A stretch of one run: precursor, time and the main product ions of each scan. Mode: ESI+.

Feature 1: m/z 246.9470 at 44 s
90.9769 (55), 223.9309 (100), 229.1540 (5), 246.9444 (6)

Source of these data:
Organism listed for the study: Cyanobacteria
Instrument: Q Exactive
Preparation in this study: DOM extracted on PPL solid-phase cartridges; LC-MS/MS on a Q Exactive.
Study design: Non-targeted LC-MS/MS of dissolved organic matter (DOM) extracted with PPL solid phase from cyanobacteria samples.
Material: dissolved organic matter PPL extract
Extract: PPL solid phase extraction
Study: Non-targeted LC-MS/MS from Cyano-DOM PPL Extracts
